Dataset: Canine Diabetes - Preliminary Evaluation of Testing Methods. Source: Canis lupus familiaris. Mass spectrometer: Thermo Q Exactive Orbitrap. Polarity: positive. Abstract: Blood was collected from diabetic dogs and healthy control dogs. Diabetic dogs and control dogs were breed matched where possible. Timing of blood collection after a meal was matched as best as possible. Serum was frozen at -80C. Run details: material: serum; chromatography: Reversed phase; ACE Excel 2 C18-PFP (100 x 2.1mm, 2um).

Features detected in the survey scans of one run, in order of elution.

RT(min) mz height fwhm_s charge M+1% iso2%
14.59 343.1529 2.7e5 7 - - -
14.59 360.1794 1.4e5 7 - - -
14.59 403.2461 1.0e5 10 - - -
14.60 526.4298 2.3e5 7 1 33 -
14.63 312.1589 8.1e5 6 2 36 -
14.63 310.1614 6.5e5 6 2 30 -
14.63 111.0382 5.9e5 10 - - -
14.63 309.6626 3.9e5 6 - - -
14.63 84.0575 1.5e5 12 - - -
14.63 281.6615 1.3e5 6 - - -
14.63 683.4431 9.4e4 5 1 59 -
14.63 83.0399 9.1e4 8 - - -
14.64 320.1665 8.4e5 5 2 33 -
14.64 332.6723 7.6e5 6 2 44 -
14.64 104.1068 7.4e5 6 - - -
14.64 552.3291 5.0e5 5 2 63 -
14.64 321.1647 3.7e5 5 2 32 -
14.64 302.1751 3.2e5 6 2 27 -
14.64 424.3619 2.4e5 4 - - -
14.64 330.6753 1.1e5 5 2 48 -
14.64 551.3324 1.0e5 5 - - -
14.64 330.1759 8.2e4 7 - - -
14.65 506.3606 1.4e5 24 1 47 -
14.65 429.3165 9.8e4 3 - - -
14.66 299.2575 8.7e4 10 - - -
14.68 482.4039 5.2e5 8 1 33 -
14.68 487.3597 1.2e5 7 1 43 -
14.68 83.0800 9.2e4 15 - - -
14.69 92.5031 2.6e5 9 - - -
14.70 74.0600 3.6e5 23 - - -
14.70 313.1424 3.0e5 3 - - -
14.70 275.2572 1.5e5 3 - - -
14.70 297.2399 1.1e5 5 - - -
14.72 205.0854 7.9e5 4 1 14 -
14.72 229.5822 2.5e5 4 2 22 -
14.72 209.0690 2.3e5 4 - - -
14.72 230.5797 1.0e5 4 - - -
14.72 210.0666 8.8e4 4 - - -
14.72 301.1400 7.9e4 2 - - -
14.73 380.3358 4.3e5 3 1 19 -
14.73 550.3849 2.1e5 6 1 41 -
14.73 228.2315 1.9e5 6 - - -
14.73 385.2914 1.6e5 4 - - -
14.73 363.3093 1.5e5 3 - - -
14.74 466.3285 8.5e4 4 - - -
14.76 89.5066 6.3e5 14 - - -
14.76 443.3333 3.5e5 6 1 23 -
14.76 421.3511 1.4e5 6 - - -
14.76 112.0487 1.0e5 10 - - -
14.77 438.3779 8.6e5 8 1 26 4
14.77 91.0083 2.9e5 14 - - -
14.77 417.3352 1.0e5 3 - - -
14.78 256.2991 3.1e5 14 - - -
14.80 114.5180 7.8e4 18 - - -
14.81 336.3096 5.5e5 4 1 21 -
14.81 463.1297 4.5e5 4 1 39 30
14.81 445.1190 4.3e5 4 1 41 28
14.81 480.1561 3.6e5 4 - - -
14.81 319.2834 2.5e5 4 - - -
14.81 341.2653 2.3e5 3 - - -
14.81 481.1568 2.0e5 3 1 44 -
14.81 485.1114 1.7e5 4 1 46 -
14.81 190.0710 1.6e5 4 - - -
14.81 223.0624 1.4e5 4 - - -
14.81 297.0819 1.0e5 4 - - -
14.81 140.0679 9.2e4 17 - - -
14.81 371.1001 9.1e4 4 - - -
14.82 70.9910 1.5e5 21 - - -
14.84 89.0081 4.7e5 17 - - -
14.84 399.3070 3.9e5 8 1 21 -
14.84 377.3249 3.1e5 9 1 22 -
14.84 744.5478 9.0e4 20 - - -
14.85 286.3096 3.1e5 5 1 18 -
14.85 526.4292 9.8e4 6 1 19 -
14.85 289.2729 7.6e4 8 - - -
14.87 111.9861 1.0e5 30 - - -
14.87 87.0916 9.6e4 7 - - -
14.88 424.3409 7.5e5 5 1 29 5
14.88 638.4007 2.7e5 5 1 36 -
14.88 111.0537 1.3e5 5 - - -
14.90 297.2398 1.1e5 4 - - -
14.92 355.2807 4.5e5 8 1 22 -
14.92 333.2986 4.1e5 7 1 21 -
14.92 275.2572 2.1e5 4 - - -
14.92 78.9987 8.2e4 23 - - -
14.94 141.5280 8.1e4 20 - - -
14.95 304.2982 2.6e5 4 - - -
14.95 81.5203 2.6e5 4 - - -
14.95 299.2559 1.8e5 4 - - -
14.95 574.5753 1.5e5 6 - - -
14.95 510.3911 1.1e5 5 - - -
14.95 102.0659 1.0e5 166 - - -
14.95 92.0063 9.9e4 27 - - -
14.96 71.0853 3.1e5 5 - - -
14.96 91.0083 2.5e5 9 - - -
14.96 84.0575 1.9e5 6 - - -
14.96 101.0113 7.8e4 5 - - -
14.98 120.0253 9.0e5 14 - - -
14.98 89.5066 5.0e5 10 - - -
14.98 121.0231 3.8e5 11 - - -
14.98 241.8853 1.7e5 6 - - -
14.98 242.6766 1.5e5 4 - - -
14.98 85.1008 1.1e5 6 - - -
14.98 922.8559 8.0e4 4 - - -
14.99 111.0385 5.3e5 8 - - -
14.99 827.0617 7.6e4 8 - - -
15.00 110.0233 2.7e5 112 - - -
15.01 81.5204 2.5e5 15 - - -
15.01 131.0218 9.6e4 8 - - -
15.01 241.2155 8.7e4 6 - - -
15.01 420.2644 8.1e4 15 - - -
15.03 759.5713 8.4e5 190 - - -
15.03 199.1685 4.3e5 4 - - -
15.03 103.0501 2.6e5 644 - - -
15.03 84.0576 1.9e5 6 - - -
15.03 407.7470 1.2e5 5 - - -
15.03 172.1331 1.1e5 3 - - -
15.03 122.0219 8.6e4 8 - - -
15.04 111.1165 1.8e5 4 - - -
15.04 423.2626 1.1e5 23 - - -
15.04 289.2725 1.0e5 7 - - -
15.04 311.2547 9.0e4 3 - - -
15.05 91.0081 2.5e5 3 - - -
15.08 299.2569 1.5e5 4 - - -
15.08 399.3069 1.4e5 7 - - -
15.08 92.0063 1.2e5 4 - - -
15.08 112.0480 1.2e5 23 - - -
15.08 395.3551 8.7e4 6 - - -
15.08 435.2627 7.9e4 29 - - -
15.09 114.5179 7.8e4 6 - - -
15.11 366.2264 1.3e5 3 - - -
15.12 349.2001 2.3e5 3 - - -
15.12 650.4378 1.8e5 10 1 39 -
15.12 371.1820 1.5e5 3 - - -
15.13 300.2888 3.4e5 3 - - -
15.16 70.9910 1.5e5 13 - - -
15.17 280.2629 1.1e5 4 - - -
15.19 125.0959 3.5e5 3 - - -
15.19 91.0083 2.9e5 10 - - -
15.19 433.7629 2.8e5 93 - - -
15.19 443.2394 2.3e5 3 - - -
15.19 438.2843 2.0e5 3 - - -
15.19 279.1585 1.4e5 6 - - -
15.19 143.1063 9.9e4 3 - - -
15.21 766.5723 8.2e4 20 - - -
15.22 538.3852 1.1e5 6 1 37 -
15.22 438.3780 9.6e4 5 - - -
15.23 407.2783 6.9e5 3 1 22 -
15.23 429.2605 3.4e5 3 1 32 -
15.23 149.0229 1.6e5 6 - - -
15.23 424.3043 1.3e5 3 - - -
15.26 92.5031 2.6e5 27 - - -
15.28 356.3510 2.6e5 4 - - -
15.28 338.3407 1.7e5 4 - - -
15.28 378.3332 7.9e4 2 - - -
15.29 81.5204 2.0e5 8 - - -
15.29 84.0576 9.8e4 24 - - -
15.29 247.1317 8.5e4 2 - - -
15.31 108.0557 1.5e5 18 - - -
15.31 91.0054 1.1e5 9 - - -
15.33 89.5066 3.7e5 6 - - -
15.33 394.3517 1.4e5 5 1 22 -
15.34 89.0080 4.3e5 5 - - -
15.35 91.0083 2.9e5 8 - - -
15.35 622.4063 2.1e5 11 1 42 -
15.36 356.3511 2.1e5 4 1 30 -
15.38 226.1584 2.0e5 3 - - -
15.38 352.3204 7.9e4 3 - - -
15.39 112.0502 1.0e5 6 - - -
15.39 822.6371 8.3e4 23 - - -
15.39 694.4631 7.7e4 5 - - -
15.40 81.5204 2.0e5 5 - - -
15.41 350.3253 1.9e5 4 - - -
15.41 174.0898 1.0e5 6 - - -
15.41 92.0062 9.8e4 11 - - -
15.41 678.4313 9.7e4 5 - - -
15.41 355.2810 9.2e4 5 - - -
15.46 279.2311 6.2e5 3 1 20 -
15.46 335.1504 5.2e5 3 1 17 28
15.46 91.0083 2.9e5 8 - - -
15.46 114.5180 8.0e4 9 - - -
15.47 128.1180 4.2e5 11 - - -
15.47 279.1583 2.0e5 4 - - -
15.47 101.0344 1.7e5 6 - - -
15.47 149.0229 1.5e5 5 - - -
15.47 429.2605 1.1e5 5 - - -
15.47 156.0764 8.5e4 15 - - -
15.47 155.1288 8.4e4 13 - - -
15.48 81.5204 1.7e5 15 - - -
15.48 407.2782 1.1e5 5 1 34 -
15.52 89.5066 4.0e5 11 - - -
15.52 81.0447 3.3e5 15 - - -
15.53 123.0792 1.9e5 4 - - -
15.55 89.0081 4.3e5 9 - - -
15.55 91.0083 3.1e5 3 - - -
15.56 92.0063 1.1e5 6 - - -
15.56 256.2992 8.7e4 10 - - -
15.59 311.2936 1.2e5 4 - - -
15.60 91.0083 3.2e5 6 - - -
15.65 554.1745 9.3e5 4 1 50 34
15.65 402.3566 4.8e5 6 1 28 -
15.65 519.1378 1.7e5 5 1 55 42
15.65 560.1312 1.1e5 4 - - -
15.65 92.0062 1.1e5 6 - - -
15.65 223.0627 8.8e4 5 - - -
15.67 89.0081 4.5e5 12 - - -
15.67 785.5872 4.0e5 137 - - -
15.67 371.1000 3.1e5 5 1 32 22
15.67 559.1301 1.7e5 4 - - -
15.67 331.1893 1.1e5 4 - - -
15.68 89.5066 4.4e5 21 - - -
15.68 110.9888 2.9e5 9 - - -
15.68 111.9871 1.2e5 38 - - -
15.69 834.5980 6.7e5 99 1 49 -
15.70 434.7621 1.6e5 91 - - -
15.72 114.5181 8.0e4 17 - - -
15.73 284.9101 2.0e5 92 - - -
15.73 235.2051 9.0e4 5 - - -
15.73 329.2464 7.8e4 3 - - -
15.74 389.2675 1.0e5 10 1 29 -
15.76 81.5203 1.6e5 5 - - -
15.76 78.9987 1.0e5 45 - - -
15.77 92.5031 3.1e5 21 - - -
15.77 270.2783 2.0e5 3 - - -
15.78 784.5832 8.3e5 167 - - -
15.78 140.0679 2.6e5 55 - - -
15.78 367.1880 2.2e5 4 - - -
15.78 436.2306 1.8e5 97 1 27 -
15.78 131.0815 9.3e4 9 - - -
15.80 422.2896 3.9e5 4 1 32 -
15.80 405.2624 3.3e5 4 1 35 -
15.80 427.2440 3.0e5 4 1 36 -
15.80 135.0660 1.1e5 20 - - -
15.80 149.0230 1.1e5 4 - - -
15.80 109.1013 1.0e5 5 - - -
15.80 822.6336 8.1e4 30 - - -
15.81 127.1115 4.8e5 4 - - -
15.81 87.0553 2.6e5 40 - - -
15.81 99.0916 1.1e5 7 - - -
15.82 70.9910 1.7e5 28 - - -
15.83 113.5180 4.0e5 266 - - -
15.83 111.0511 3.2e5 46 - - -
15.83 452.2390 2.2e5 77 1 37 -
15.85 89.0081 4.3e5 17 - - -
15.85 81.0447 4.1e5 23 - - -
15.85 256.9151 2.2e5 55 - - -
15.85 258.9109 8.2e4 43 - - -
15.86 428.3724 1.8e5 7 - - -
15.86 70.9909 1.7e5 3 - - -
15.86 286.9055 9.9e4 52 - - -
15.88 400.3410 6.3e5 7 1 26 -
15.90 371.3571 2.2e5 58 - - -
15.91 92.0062 1.2e5 12 - - -
15.91 255.2311 1.1e5 5 - - -
15.91 797.5809 1.1e5 25 - - -
15.91 111.1426 7.8e4 5 - - -
15.92 352.1770 6.2e5 4 1 22 41
15.92 118.0279 2.5e5 207 - - -
15.92 81.5204 1.7e5 18 - - -
15.92 207.0172 1.0e5 113 - - -
15.93 796.5915 1.9e5 16 - - -
15.93 111.9847 1.1e5 11 - - -
15.95 91.0084 3.7e5 27 - - -
15.95 114.5181 1.0e5 8 - - -
15.95 121.0152 7.5e4 19 - - -
15.97 305.2466 8.5e5 4 1 21 -
15.97 361.1661 4.1e5 4 1 25 41
15.98 90.5043 3.9e5 141 - - -
16.00 256.2627 8.7e5 4 1 18 -
16.00 89.5066 3.9e5 28 - - -
16.00 160.9825 1.4e5 45 - - -
16.00 325.9367 9.1e4 17 - - -
16.01 142.9911 1.2e5 51 - - -
16.02 315.2520 6.1e5 4 1 18 -
16.02 337.2339 1.6e5 4 - - -
16.02 332.2788 1.2e5 4 - - -
16.05 269.2257 3.2e5 4 1 23 -
16.05 235.1315 1.1e5 7 - - -
16.06 100.5099 8.7e5 218 - - -
16.06 92.5031 3.0e5 17 - - -
16.06 255.6448 2.1e5 4 - - -
16.06 256.6425 9.2e4 4 - - -
16.07 103.0865 5.7e5 27 - - -
16.07 112.0865 1.9e5 33 - - -
16.07 151.0974 1.4e5 26 - - -
16.07 331.2833 1.2e5 4 - - -
16.07 115.0862 1.2e5 80 - - -
16.07 131.0815 8.8e4 9 - - -
16.07 442.4067 8.4e4 62 - - -
16.07 179.0924 7.7e4 10 - - -
16.08 282.2783 8.6e5 4 1 21 -
16.08 128.1181 5.6e5 10 - - -
16.08 126.1024 4.1e5 26 - - -
16.08 111.0913 3.6e5 63 - - -
16.08 389.2676 1.9e5 3 - - -
16.08 153.1133 1.6e5 11 - - -
16.08 100.0138 1.6e5 125 - - -
16.08 429.2616 9.8e4 5 - - -
16.08 155.1288 9.2e4 5 - - -
16.08 144.1129 9.0e4 96 - - -
16.08 130.0973 8.9e4 37 - - -
16.10 108.5176 2.1e5 151 - - -
16.11 112.0483 1.4e5 8 - - -
16.11 331.2627 8.6e4 4 - - -
16.12 122.0711 3.5e5 33 - - -
16.12 128.0817 2.3e5 17 - - -
16.12 156.0764 1.0e5 13 - - -
16.12 126.0660 9.0e4 42 - - -
16.12 138.0659 8.5e4 42 - - -
16.12 174.0897 8.5e4 10 - - -
16.12 427.2439 8.3e4 4 - - -
16.13 127.1115 4.9e5 4 - - -
16.13 140.0816 3.8e5 32 - - -
16.13 108.0683 1.5e5 9 - - -
16.13 422.2897 1.2e5 4 - - -
16.13 115.0501 9.4e4 29 - - -
16.13 129.0658 8.8e4 61 - - -
16.15 422.2644 1.9e5 92 - - -
16.15 422.7614 1.7e5 91 1 33 -
16.15 163.0975 1.6e5 32 - - -
16.15 111.9858 1.2e5 5 - - -
16.16 111.0542 1.4e5 5 - - -
16.16 429.3732 1.0e5 20 1 37 -
16.16 93.5030 8.0e4 11 - - -
16.17 428.3722 1.8e5 17 - - -
16.20 111.9875 1.2e5 5 - - -
16.21 74.0600 3.6e5 13 - - -
16.21 780.5491 3.2e5 5 1 48 -
16.21 816.5857 1.9e5 5 1 50 -
16.21 806.5638 1.7e5 6 1 49 -
16.21 341.1587 1.5e5 5 - - -
16.22 281.2467 6.5e5 4 1 21 -
16.22 782.5659 4.4e5 8 1 42 -
16.22 263.2363 2.2e5 5 - - -
16.22 90.9766 2.0e5 8 - - -
16.22 773.5855 1.6e5 120 - - -
16.22 858.5970 1.3e5 5 1 60 27
16.22 116.5239 7.9e4 37 - - -
16.22 790.5619 7.7e4 4 1 54 -
16.25 111.0506 3.3e5 51 - - -
16.25 92.0063 1.4e5 23 - - -
16.27 282.2782 2.6e5 6 1 21 -
16.29 81.0447 4.0e5 14 - - -
16.30 445.3670 7.5e4 9 - - -
16.31 92.5031 3.0e5 18 - - -
16.31 70.9910 2.0e5 6 - - -
16.31 81.5204 1.7e5 14 - - -
16.31 101.0344 1.4e5 13 - - -
16.34 286.2284 2.2e5 5 1 20 -
16.34 177.1131 1.1e5 97 - - -
16.36 796.6093 1.9e5 6 - - -
16.36 100.0110 1.5e5 86 - - -
16.36 445.3339 1.1e5 24 - - -
16.37 87.0916 3.2e5 11 - - -
16.37 142.5259 8.4e4 5 - - -
16.39 123.0791 2.1e5 16 - - -
16.39 81.5204 2.0e5 9 - - -
16.39 142.0973 1.3e5 42 - - -
16.40 89.5066 3.9e5 5 - - -
16.40 91.0084 3.7e5 22 - - -
16.40 89.0081 3.3e5 5 - - -
16.44 74.0600 3.6e5 14 - - -
16.44 92.0062 1.1e5 12 - - -
16.46 70.9910 1.6e5 7 - - -
16.48 421.7628 5.3e5 45 - - -
16.48 678.4692 1.7e5 10 1 41 -
16.48 101.5086 1.4e5 65 - - -
16.49 99.0552 6.2e5 23 - - -
16.49 89.5066 2.9e5 5 - - -
16.49 506.3604 1.1e5 33 - - -
16.51 89.0080 3.3e5 5 - - -
16.52 91.0083 3.3e5 8 - - -
16.52 796.5915 2.1e5 45 - - -
16.54 422.7615 2.5e5 45 - - -
16.56 89.5066 2.7e5 3 - - -
16.59 89.0081 3.5e5 21 - - -
16.59 422.2644 2.7e5 45 - - -
16.59 81.5204 1.6e5 10 - - -
16.59 797.5797 1.2e5 5 - - -
16.60 70.9910 1.9e5 12 - - -
16.60 413.2642 1.4e5 7 1 33 -
16.60 286.6424 9.0e4 5 - - -
16.60 93.5030 8.8e4 18 - - -
16.61 149.0228 2.2e5 6 - - -
16.63 285.6447 1.9e5 7 2 38 -
16.65 89.5066 3.5e5 7 - - -
16.65 433.7629 2.9e5 45 2 58 -
16.66 112.0505 1.3e5 22 - - -
16.68 628.1933 6.4e5 4 1 53 35
16.68 74.0600 3.5e5 5 - - -
16.68 420.7622 9.7e4 44 - - -
16.68 633.1477 9.1e4 4 1 60 55
16.68 223.0628 8.2e4 4 - - -
16.69 407.7473 1.1e5 45 2 45 -
16.69 98.9608 7.8e4 24 - - -
16.70 114.5181 8.4e4 12 - - -
16.72 141.9831 2.8e5 142 - - -
16.72 119.0254 1.3e5 100 - - -
16.72 814.6198 1.3e5 90 1 24 -
16.73 89.5066 4.1e5 6 - - -
